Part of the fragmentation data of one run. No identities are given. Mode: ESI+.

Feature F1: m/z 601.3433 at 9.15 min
(120.0479,33)
(135.0086,44)
(158.9691,100)
(226.9544,139)
(285.2333,36)
(319.2169,34)
(324.0884,34)
(372.9949,34)
(599.4344,56)
(601.3448,1000)

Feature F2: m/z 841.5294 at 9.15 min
(149.1364,57)
(158.9644,111)
(200.9534,76)
(226.9522,192)
(381.3158,91)
(430.8991,53)
(686.5567,55)
(709.5521,57)
(721.5540,81)
(727.5522,67)
(743.5536,222)
(744.5474,164)
(760.5276,71)
(761.3109,84)
(761.4510,166)
(761.5713,1000)
(762.5768,453)
(763.5491,114)
(763.5962,114)
(838.5236,64)
(838.6852,70)
(841.5369,85)

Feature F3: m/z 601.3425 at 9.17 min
(146.9199,16)
(162.9053,36)
(167.9971,29)
(178.9019,38)
(184.8877,35)
(190.1665,18)
(194.1225,18)
(293.1463,16)
(312.3305,15)
(360.2596,18)
(515.2360,32)
(598.4737,17)
(599.3135,19)
(599.4312,20)
(601.3414,1000)

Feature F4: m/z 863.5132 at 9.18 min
(142.9438,50)
(158.9679,62)
(164.0111,46)
(167.9835,44)
(184.0740,326)
(251.1754,45)
(699.5378,35)
(721.5056,59)
(744.5850,35)
(745.5928,34)
(750.5425,37)
(767.5573,149)
(768.5480,60)
(785.4521,56)
(785.5716,490)
(786.5741,194)
(787.5552,54)
(787.6049,117)
(788.6055,36)
(861.4767,56)
(861.6212,39)
(863.5112,1000)

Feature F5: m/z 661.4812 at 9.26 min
(106.9700,59)
(167.9952,108)
(191.0175,69)
(278.1837,73)
(296.1735,64)
(296.2025,73)
(321.8673,64)
(372.2941,53)
(383.1962,76)
(616.3653,62)
(658.4418,144)
(658.4889,127)
(659.5172,331)
(659.6035,143)
(661.4808,1000)

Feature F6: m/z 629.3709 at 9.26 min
(126.9476,48)
(158.9565,54)
(226.9496,69)
(307.2260,41)
(312.2996,49)
(319.2154,95)
(325.2193,67)
(376.2725,73)
(415.2339,50)
(627.3579,48)
(627.4426,111)
(627.5627,66)
(627.6019,45)
(629.3749,1000)

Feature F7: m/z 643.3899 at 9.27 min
(176.0636,53)
(178.0748,60)
(226.9525,68)
(333.2590,54)
(365.2330,53)
(373.2133,57)
(573.4668,54)
(601.3373,189)
(602.2485,59)
(602.3409,78)
(643.3861,1000)

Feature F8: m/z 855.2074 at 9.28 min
(158.9621,28)
(184.0216,25)
(184.0761,426)
(185.0777,28)
(218.9153,23)
(225.0443,31)
(226.9559,54)
(285.0110,22)
(299.0591,68)
(300.0428,23)
(301.0628,26)
(303.0289,26)
(355.0687,68)
(356.0755,38)
(357.0747,34)
(358.0751,27)
(360.0284,42)
(430.0930,23)
(787.4481,21)
(793.4913,21)
(853.5350,25)
(855.2089,1000)

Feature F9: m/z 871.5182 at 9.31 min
(123.1206,28)
(142.9425,63)
(146.9837,36)
(158.9240,27)
(158.9675,50)
(226.9470,51)
(480.2407,31)
(617.4640,45)
(618.3763,25)
(691.4714,30)
(693.4750,32)
(742.4501,25)
(769.5660,34)
(788.5134,28)
(788.5621,38)
(800.4869,43)
(808.4001,26)
(808.4830,52)
(809.4553,26)
(868.5938,29)
(869.5013,47)
(871.5177,1000)

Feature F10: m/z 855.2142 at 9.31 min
(124.9942,64)
(158.9747,53)
(167.0536,41)
(167.9891,47)
(184.0762,1000)
(184.8890,40)
(185.0793,79)
(223.0479,45)
(226.9249,45)
(226.9525,65)
(286.0199,34)
(497.4054,32)
(522.1943,34)
(668.4770,32)
(688.4700,37)
(716.6204,32)
(742.5209,32)
(752.5606,47)
(753.5499,41)
(787.4734,53)
(801.4984,32)
(855.2091,440)

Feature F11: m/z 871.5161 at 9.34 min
(114.0723,19)
(142.9418,67)
(146.9850,19)
(158.9647,26)
(226.9504,41)
(357.1656,13)
(373.1839,14)
(487.2077,12)
(618.4619,13)
(737.5040,19)
(738.5272,15)
(756.6592,12)
(769.4926,13)
(787.5206,14)
(788.4080,13)
(800.5110,17)
(801.5264,13)
(802.4880,14)
(808.4731,27)
(813.5108,12)
(869.5154,12)
(871.5161,1000)

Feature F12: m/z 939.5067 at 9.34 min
(120.9957,23)
(146.9904,29)
(155.8155,23)
(158.9623,88)
(164.9164,27)
(226.9546,98)
(236.2365,37)
(254.1980,24)
(348.2487,23)
(362.9096,40)
(363.8488,27)
(742.4662,40)
(800.5290,31)
(801.5296,27)
(808.4807,41)
(871.2726,26)
(871.3123,40)
(871.5195,1000)
(872.3649,39)
(872.5209,390)
(873.5184,151)

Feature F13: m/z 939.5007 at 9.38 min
(158.9731,59)
(226.9179,78)
(226.9495,166)
(294.9288,52)
(296.8661,61)
(362.9163,65)
(412.7772,56)
(618.4643,72)
(802.5093,57)
(808.4214,140)
(808.4923,189)
(871.1494,58)
(871.3032,92)
(871.3555,91)
(871.5185,1000)
(872.4329,205)
(872.5235,642)
(873.3547,51)
(873.4344,91)
(873.5117,151)
(874.5091,84)
(937.6037,54)

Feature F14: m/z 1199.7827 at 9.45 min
(226.9554,68)
(1199.7789,1000)

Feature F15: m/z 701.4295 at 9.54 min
(158.9670,172)
(178.0399,54)
(226.8836,70)
(226.9510,716)
(228.1195,50)
(228.1437,59)
(239.2468,51)
(246.1684,53)
(362.9394,136)
(374.0764,55)
(564.5151,62)
(631.5500,65)
(633.5013,65)
(634.1877,54)
(637.3270,51)
(637.4631,97)
(645.3769,1000)
(646.3574,342)
(647.3760,144)

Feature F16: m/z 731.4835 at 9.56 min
(128.0694,34)
(162.0315,29)
(174.9433,30)
(200.9533,46)
(226.9558,71)
(236.9870,32)
(259.9742,27)
(377.8784,29)
(598.4570,52)
(598.5106,44)
(605.4663,34)
(663.2923,48)
(663.4985,1000)
(664.3493,39)
(664.3992,76)
(664.5006,488)
(665.3792,32)
(665.5091,111)
(687.4179,37)
(729.4826,28)
(729.5406,34)
(729.5969,40)

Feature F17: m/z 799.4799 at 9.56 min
(95.0891,50)
(146.9854,100)
(158.9554,47)
(164.0038,43)
(185.1551,37)
(226.9507,171)
(460.8741,38)
(561.3824,36)
(595.4523,41)
(617.4144,73)
(617.4572,186)
(618.4735,42)
(663.4982,1000)
(664.4081,65)
(664.4953,645)
(665.4649,72)
(665.5112,77)
(731.6996,38)
(741.4485,124)
(796.6091,38)
(797.5518,49)
(797.6448,49)

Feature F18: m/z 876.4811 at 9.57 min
(146.9873,211)
(158.9706,82)
(184.0735,352)
(189.0530,89)
(218.9264,88)
(226.9471,212)
(294.9379,93)
(480.2370,69)
(541.1199,82)
(693.4783,232)
(695.4944,76)
(804.6064,104)
(804.6484,94)
(805.6120,99)
(808.4905,1000)
(809.3859,72)
(809.4296,88)
(809.4933,251)
(810.4856,72)
(818.4849,83)
(873.4183,85)
(873.5345,148)

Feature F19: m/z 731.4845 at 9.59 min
(158.9711,94)
(167.9926,39)
(175.0222,36)
(226.9471,102)
(238.0786,35)
(256.9142,39)
(313.2650,64)
(314.2784,49)
(351.2100,99)
(598.5123,39)
(663.3820,103)
(663.4947,1000)
(664.4921,519)
(665.5076,197)
(686.4304,36)
(728.4644,45)
(728.6168,39)
(729.5859,41)

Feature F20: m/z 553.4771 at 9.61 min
(158.9644,35)
(216.9222,47)
(226.9486,30)
(244.8312,30)
(264.2729,34)
(343.1812,30)
(357.1987,30)
(371.1700,35)
(371.2395,37)
(550.6122,129)
(551.4292,30)
(551.4655,39)
(551.6345,77)
(553.4808,1000)

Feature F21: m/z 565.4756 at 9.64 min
(158.9685,709)
(169.0542,56)
(200.9563,49)
(226.9538,828)
(264.2845,50)
(283.2703,48)
(294.9392,65)
(312.2866,62)
(376.9008,49)
(563.3834,160)
(563.4447,82)
(565.4821,1000)

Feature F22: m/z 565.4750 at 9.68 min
(146.9977,50)
(158.9680,1000)
(167.9986,51)
(226.9515,879)
(281.2582,52)
(284.3092,65)
(291.1506,50)
(513.3818,52)
(527.4191,54)
(562.4060,70)
(563.3940,97)
(565.4793,848)

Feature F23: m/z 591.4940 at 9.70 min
(158.9656,166)
(201.1535,38)
(226.9554,66)
(249.9246,44)
(451.1325,35)
(553.3979,36)
(588.4815,39)
(589.4758,139)
(589.5306,42)
(591.4974,1000)

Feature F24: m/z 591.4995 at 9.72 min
(123.1185,29)
(158.9678,37)
(199.1433,26)
(264.2689,39)
(273.2547,30)
(298.3149,41)
(453.3595,27)
(525.4989,28)
(549.3369,34)
(588.3153,26)
(589.3500,31)
(589.3910,36)
(589.4861,59)
(591.4945,1000)

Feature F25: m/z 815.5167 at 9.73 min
(120.9708,62)
(158.9767,47)
(164.0054,135)
(192.1147,47)
(200.9473,101)
(226.9281,54)
(226.9590,96)
(325.2197,58)
(629.4802,48)
(649.4917,52)
(665.5166,47)
(671.5201,134)
(672.5092,120)
(673.4595,52)
(677.4944,72)
(689.5096,64)
(695.5036,51)
(739.6017,65)
(812.6910,68)
(813.5366,79)
(813.6185,51)
(815.5134,1000)

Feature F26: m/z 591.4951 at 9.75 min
(133.0103,42)
(167.9890,59)
(202.9863,34)
(216.9216,35)
(226.9617,40)
(236.2510,34)
(275.2623,33)
(588.4125,41)
(589.4780,304)
(591.4931,1000)

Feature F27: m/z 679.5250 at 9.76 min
(200.9540,145)
(204.0636,63)
(216.9207,63)
(226.9509,103)
(270.9706,51)
(336.9322,82)
(495.2573,121)
(551.3275,245)
(552.3274,108)
(607.3299,83)
(607.3792,132)
(608.3793,57)
(613.5538,64)
(615.4949,77)
(666.4290,51)
(677.4941,151)
(679.5280,1000)

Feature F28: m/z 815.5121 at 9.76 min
(120.9890,51)
(135.0067,63)
(153.1417,87)
(158.9652,51)
(164.0107,74)
(200.9492,94)
(204.9978,61)
(216.9189,58)
(270.9741,73)
(336.9215,49)
(649.5093,62)
(671.4943,105)
(672.4083,52)
(672.5042,102)
(677.5030,83)
(689.5291,54)
(739.6183,61)
(812.6800,54)
(813.5130,97)
(813.5813,58)
(813.6424,49)
(815.5026,1000)

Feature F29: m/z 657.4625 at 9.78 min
(158.9654,104)
(216.9231,50)
(301.2106,62)
(589.2885,58)
(589.3492,121)
(589.4711,1000)
(590.3888,95)
(590.4753,411)
(591.4911,163)
(655.5061,45)

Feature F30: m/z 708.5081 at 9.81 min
(439.2044,191)
(441.2079,64)
(495.1524,75)
(495.2650,1000)
(496.2579,262)
(497.2151,45)
(497.2648,71)
(551.2044,111)
(551.3264,921)
(552.2459,70)
(552.3254,396)
(553.3462,43)
(607.3858,739)
(608.3979,357)
(609.4075,138)
(638.5640,46)
(639.5056,48)
(663.3432,69)
(663.4495,433)
(664.4614,205)
(665.4554,48)
(705.5341,92)

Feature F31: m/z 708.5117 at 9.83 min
(107.9688,51)
(200.9510,47)
(439.2037,157)
(440.2020,65)
(495.2625,1000)
(496.1838,43)
(496.2684,304)
(497.2740,171)
(551.1934,51)
(551.3221,879)
(552.3337,410)
(553.3442,66)
(607.2745,89)
(607.3917,604)
(608.3778,200)
(609.3559,62)
(609.4069,58)
(639.4573,40)
(663.4517,487)
(664.4410,167)
(705.5410,55)
(706.4966,70)

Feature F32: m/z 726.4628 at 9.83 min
(685.4332,1000)
(686.4374,464)
(687.4398,110)

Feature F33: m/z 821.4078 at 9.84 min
(158.1653,143)
(158.9388,96)
(158.9642,145)
(159.1272,52)
(184.0817,80)
(216.9186,92)
(226.9529,183)
(482.9625,46)
(590.4775,56)
(615.4862,89)
(685.2414,47)
(685.3167,138)
(685.4328,1000)
(686.3267,83)
(686.4416,614)
(687.4056,90)
(687.4486,174)
(739.5751,55)
(817.5262,83)
(818.5591,61)
(818.6468,62)
(819.6512,66)

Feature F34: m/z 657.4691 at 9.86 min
(143.0889,45)
(216.9257,115)
(252.8718,40)
(270.9820,42)
(291.1995,43)
(394.9822,46)
(589.2328,43)
(589.3060,48)
(589.4774,1000)
(590.4829,419)
(591.4752,62)
(655.4392,51)
(655.5414,44)

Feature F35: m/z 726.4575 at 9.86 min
(589.4757,30)
(685.4320,1000)
(686.2686,21)
(686.4352,463)
(687.4395,105)

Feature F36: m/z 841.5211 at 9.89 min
(158.9666,198)
(173.0784,88)
(178.1238,76)
(179.1729,53)
(184.8957,53)
(198.9584,56)
(200.9566,114)
(218.9109,77)
(226.8960,69)
(226.9535,353)
(228.9384,58)
(294.9371,53)
(332.8722,55)
(430.8860,97)
(460.4024,53)
(590.4806,60)
(644.5742,63)
(839.1699,60)
(841.5214,1000)

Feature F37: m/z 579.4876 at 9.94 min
(98.0633,45)
(142.9465,46)
(197.0605,51)
(226.9374,45)
(324.2658,41)
(577.4043,59)
(577.4914,66)
(579.4892,1000)

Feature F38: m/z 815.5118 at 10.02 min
(120.9669,120)
(164.0062,170)
(184.0736,103)
(193.1283,65)
(200.9538,121)
(216.9045,60)
(226.9505,120)
(270.9799,110)
(650.5339,88)
(671.5012,179)
(672.4572,62)
(672.4979,105)
(673.5075,62)
(678.5486,58)
(679.5284,87)
(739.5975,64)
(770.4785,80)
(812.5131,69)
(813.5529,97)
(813.6432,81)
(813.6953,73)
(815.5153,1000)

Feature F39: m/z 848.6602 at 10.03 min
(132.9844,55)
(158.9674,99)
(200.9476,66)
(221.0769,57)
(226.9558,174)
(236.8274,55)
(294.9417,54)
(326.9442,51)
(329.2416,49)
(370.9318,54)
(384.8535,52)
(782.4807,51)
(846.6034,72)
(846.6555,115)
(848.6564,1000)

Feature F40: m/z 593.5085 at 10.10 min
(184.8911,47)
(274.8374,25)
(283.2548,30)
(311.2562,21)
(312.3177,43)
(340.3591,25)
(392.8773,40)
(400.2808,21)
(471.2758,27)
(591.4899,51)
(593.5095,1000)

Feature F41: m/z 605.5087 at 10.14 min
(158.9662,40)
(200.9545,58)
(216.9176,21)
(226.9546,34)
(243.1288,18)
(349.2737,18)
(603.3159,17)
(603.4156,28)
(603.4866,28)
(605.5100,1000)

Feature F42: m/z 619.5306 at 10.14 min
(103.0111,21)
(158.9694,23)
(289.9330,26)
(352.9556,24)
(353.9584,32)
(371.9682,23)
(393.9760,41)
(413.9608,40)
(415.9633,21)
(455.9336,23)
(457.9799,38)
(475.9952,58)
(477.8676,21)
(477.9909,51)
(520.0082,30)
(540.0066,152)
(558.0049,59)
(615.4858,21)
(617.5024,70)
(617.5441,36)
(619.5223,1000)

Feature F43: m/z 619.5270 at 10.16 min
(125.9976,22)
(167.9998,34)
(193.0074,17)
(226.9457,22)
(248.9790,18)
(270.9982,18)
(276.9907,19)
(289.9323,26)
(331.9445,23)
(333.9516,19)
(354.9507,16)
(373.9736,17)
(455.9846,23)
(456.9716,22)
(477.9531,16)
(477.9886,66)
(539.9979,159)
(557.9854,30)
(616.3710,21)
(617.4720,31)
(617.5024,33)
(619.5236,1000)

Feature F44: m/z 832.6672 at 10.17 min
(158.9703,89)
(167.9827,76)
(184.0720,81)
(185.9657,68)
(200.9479,44)
(216.9237,108)
(226.9521,191)
(327.2213,83)
(362.9300,44)
(373.2064,81)
(420.8927,50)
(487.2209,59)
(552.2414,60)
(586.5294,46)
(693.5128,50)
(696.5876,90)
(697.6011,89)
(698.5896,51)
(832.6591,1000)

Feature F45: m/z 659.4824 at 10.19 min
(158.9695,51)
(216.9210,44)
(226.9567,39)
(439.2142,28)
(589.4342,26)
(589.4680,41)
(591.3453,28)
(591.4086,115)
(591.4980,1000)
(592.3482,27)
(592.5005,522)
(593.4698,60)
(593.5103,96)
(657.4799,33)
(657.5582,55)

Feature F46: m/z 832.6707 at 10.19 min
(158.9637,91)
(164.9944,37)
(167.9843,68)
(178.0930,39)
(192.9535,37)
(216.9111,60)
(226.9508,94)
(362.9198,37)
(373.1808,56)
(422.8787,37)
(487.2023,39)
(552.2434,70)
(592.5154,40)
(617.4715,57)
(693.4832,43)
(693.5569,49)
(696.5345,50)
(696.5887,58)
(697.5699,59)
(830.5363,53)
(830.6504,39)
(832.6682,1000)

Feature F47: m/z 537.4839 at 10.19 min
(203.1820,36)
(256.2709,51)
(282.2778,92)
(283.2739,42)
(310.3041,32)
(311.2915,37)
(535.4301,28)
(537.4853,1000)

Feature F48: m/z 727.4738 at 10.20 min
(135.0030,45)
(158.9652,97)
(591.3596,98)
(591.4954,1000)
(592.4028,103)
(592.4645,310)
(592.5071,392)
(593.3350,36)
(593.4296,45)
(593.5048,140)
(661.5317,36)
(684.8244,34)
(685.0884,44)
(685.2983,85)
(685.3588,170)
(685.4309,939)
(686.3256,58)
(686.3754,139)
(686.4444,632)
(687.4319,110)
(725.5931,80)
(727.4664,61)

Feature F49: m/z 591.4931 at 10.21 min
(205.0344,133)
(237.2446,156)
(588.5540,152)
(591.4967,1000)

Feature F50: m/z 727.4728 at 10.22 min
(135.0043,102)
(158.9619,60)
(216.9183,62)
(217.9133,58)
(226.9580,116)
(281.1680,51)
(301.2282,49)
(330.2899,53)
(384.3276,52)
(446.3834,47)
(591.4897,717)
(592.4464,174)
(592.5034,349)
(593.4651,54)
(593.5118,150)
(660.5732,67)
(682.6397,52)
(685.3293,168)
(685.4355,1000)
(686.3396,136)
(686.4375,479)
(687.4422,126)

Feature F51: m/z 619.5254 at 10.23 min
(125.9761,33)
(159.1132,29)
(252.9392,30)
(289.9486,28)
(310.9211,27)
(353.9549,33)
(393.9727,77)
(413.9701,31)
(418.9461,25)
(455.9766,36)
(475.9974,25)
(477.9810,51)
(539.9896,131)
(558.0037,63)
(613.9152,25)
(617.3439,25)
(617.5083,247)
(619.5262,1000)

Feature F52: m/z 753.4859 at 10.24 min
(158.9006,20)
(158.9669,106)
(555.2496,25)
(617.2941,22)
(617.4319,177)
(617.5123,1000)
(618.3496,48)
(618.5103,446)
(619.5326,105)
(687.4528,22)

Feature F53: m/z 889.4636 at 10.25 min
(158.9663,398)
(160.0351,23)
(226.9520,1000)
(227.9539,38)
(249.1665,22)
(294.9349,100)
(465.1613,21)
(617.4823,46)
(819.5598,22)

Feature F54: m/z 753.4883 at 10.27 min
(135.0000,41)
(153.0505,30)
(158.9670,71)
(175.9567,28)
(184.0759,49)
(226.9498,40)
(276.9387,35)
(283.2690,32)
(437.1920,28)
(617.4128,129)
(617.5115,1000)
(618.3976,54)
(618.5155,422)
(619.5071,115)
(685.4495,30)
(687.5279,28)
(710.3856,30)
(751.5576,66)

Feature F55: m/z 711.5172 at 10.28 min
(158.9642,77)
(173.1241,51)
(226.9526,110)
(301.2123,66)
(327.2252,53)
(335.1524,46)
(338.1105,46)
(495.2697,50)
(496.2657,51)
(569.5497,45)
(643.4013,59)
(643.4503,172)
(643.5297,1000)
(644.4415,69)
(644.5361,427)
(645.4631,66)
(645.5305,81)
(646.4988,55)
(709.5777,65)

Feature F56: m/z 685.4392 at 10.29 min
(158.9270,25)
(167.0568,51)
(225.0350,50)
(239.0947,60)
(295.1923,27)
(299.0728,31)
(302.9985,30)
(355.0671,65)
(357.0709,35)
(358.9637,29)
(359.0232,155)
(360.0047,36)
(361.0266,41)
(617.3619,33)
(617.4103,77)
(617.5090,809)
(618.4394,88)
(618.5159,312)
(619.4935,81)
(683.5705,41)
(683.6453,34)
(685.4333,1000)

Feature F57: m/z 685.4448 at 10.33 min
(167.0650,35)
(221.0934,31)
(225.0426,70)
(226.9516,49)
(239.0903,57)
(299.0612,47)
(313.2725,41)
(327.2257,42)
(344.9659,35)
(355.0822,36)
(358.9605,34)
(359.0326,73)
(384.3171,36)
(616.3885,34)
(617.5129,1000)
(618.3336,32)
(618.5125,346)
(619.4244,45)
(619.4832,50)
(619.5300,70)
(683.5453,32)
(685.4385,918)

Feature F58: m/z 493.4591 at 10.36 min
(245.0618,50)
(357.2127,57)
(493.4590,1000)

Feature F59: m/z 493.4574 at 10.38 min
(134.9867,46)
(158.9636,37)
(192.1029,37)
(222.9715,40)
(226.9507,43)
(491.2974,39)
(493.4576,1000)

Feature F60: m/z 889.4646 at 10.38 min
(107.9703,39)
(158.9666,632)
(159.9721,45)
(175.0374,34)
(226.9519,1000)
(227.9561,67)
(234.1041,33)
(294.9392,185)
(307.0075,34)
(352.8634,47)
(617.5021,48)
(808.4828,41)
(825.4733,39)
(825.5266,135)
(834.5195,34)

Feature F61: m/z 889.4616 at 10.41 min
(158.9349,62)
(158.9680,331)
(216.9057,32)
(226.9511,1000)
(227.9601,33)
(232.0962,34)
(243.9366,39)
(271.9810,30)
(294.9366,130)
(618.4669,41)
(618.5276,57)
(818.9866,31)
(822.6420,54)
(825.5383,78)
(860.6924,31)

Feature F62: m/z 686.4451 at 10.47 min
(134.9862,100)
(148.0336,71)
(158.9653,77)
(184.0759,78)
(226.0285,89)
(268.9686,79)
(281.0009,97)
(359.0208,72)
(361.1416,67)
(617.5098,1000)
(618.5107,401)
(619.4754,104)
(619.5293,113)
(684.5811,91)
(684.6337,83)
(686.4418,771)

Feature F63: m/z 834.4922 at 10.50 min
(158.9637,158)
(167.9833,127)
(185.8858,57)
(185.9888,57)
(200.9556,57)
(216.9230,75)
(226.9500,1000)
(294.9281,84)
(294.9560,57)
(362.9247,216)
(373.2141,94)
(430.9027,126)
(441.2342,53)
(552.2335,62)
(559.1522,54)
(629.4191,53)
(832.6569,238)
(832.7244,115)
(834.5001,351)

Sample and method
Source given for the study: animalia
MS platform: maXis
Preparation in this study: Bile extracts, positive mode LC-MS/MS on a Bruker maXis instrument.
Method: positive mode LC-MS/MS, maXis
Material: bile
Study: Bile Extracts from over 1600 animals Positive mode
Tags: Bile Acids, Animals, Bile Salts
